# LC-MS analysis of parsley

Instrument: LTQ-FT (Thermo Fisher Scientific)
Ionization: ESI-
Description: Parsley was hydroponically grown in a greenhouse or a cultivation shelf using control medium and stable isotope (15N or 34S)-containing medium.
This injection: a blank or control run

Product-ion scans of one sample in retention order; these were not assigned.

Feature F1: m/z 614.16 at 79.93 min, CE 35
strong (>30%): 596.38 451.37 570.39 578.26 310.32 569.62 363.99 535.09
medium (5-30%): 597.53 539.50 552.37 518.39 568.11 499.77

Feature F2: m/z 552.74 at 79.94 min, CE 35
strong (>30%): 456.38 221.77 516.22
medium (5-30%): 514.25 455.47 457.35 535.18 508.40 203.81 553.06 506.20 222.86 534.24 509.25

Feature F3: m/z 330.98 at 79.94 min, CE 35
strong (>30%): 313.40
medium (5-30%): 312.68 285.10 315.47
weak (<5%): 295.11

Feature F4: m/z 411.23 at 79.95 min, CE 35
strong (>30%): 393.29 357.44 339.43
medium (5-30%): 395.28 343.59 366.66 367.28 321.57 388.62 353.54 372.99 185.14 364.83 281.53

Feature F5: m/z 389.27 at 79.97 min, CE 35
strong (>30%): 371.41
medium (5-30%): 372.50 343.29 373.45 219.21
weak (<5%): 157.30 303.32 353.43 199.27 243.15 215.25 159.01

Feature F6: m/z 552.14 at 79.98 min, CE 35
strong (>30%): 456.35 221.87
medium (5-30%): 516.39 203.84 514.22 534.20 508.42 505.92 459.63 219.94 529.64 454.46 415.39 435.28

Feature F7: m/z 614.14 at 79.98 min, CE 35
strong (>30%): 567.23 568.17 349.11 595.98 343.35 614.40 548.09 546.27 509.90 534.44
medium (5-30%): 587.10 501.41 557.56 577.23

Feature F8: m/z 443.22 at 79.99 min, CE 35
strong (>30%): 397.35 387.40 425.07 353.26 337.19
medium (5-30%): 383.46 406.43 355.29 389.65 415.24 197.07 207.09 307.36 234.93

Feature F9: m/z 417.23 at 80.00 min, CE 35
strong (>30%): 399.11
medium (5-30%): 399.87 353.19 401.69 371.14 290.12 288.98 409.31 372.06 323.97 385.21
weak (<5%): 373.08 325.22 379.14

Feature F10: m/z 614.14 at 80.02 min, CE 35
strong (>30%): 596.28 557.78 605.70 552.87
medium (5-30%): 567.85 487.61 571.53 454.27 388.11 452.97 579.21 482.07 556.56 320.47

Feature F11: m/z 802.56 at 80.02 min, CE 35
strong (>30%): 743.59 742.62
medium (5-30%): 757.73 398.29 767.57 473.46 735.22
weak (<5%): 741.40 747.96 785.14 766.35 802.40 716.41 279.55

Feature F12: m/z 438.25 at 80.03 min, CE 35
strong (>30%): 412.62 348.86 392.05 420.25 370.05 368.38 359.02 375.33 394.26 366.35 402.39 421.55 392.75 401.75
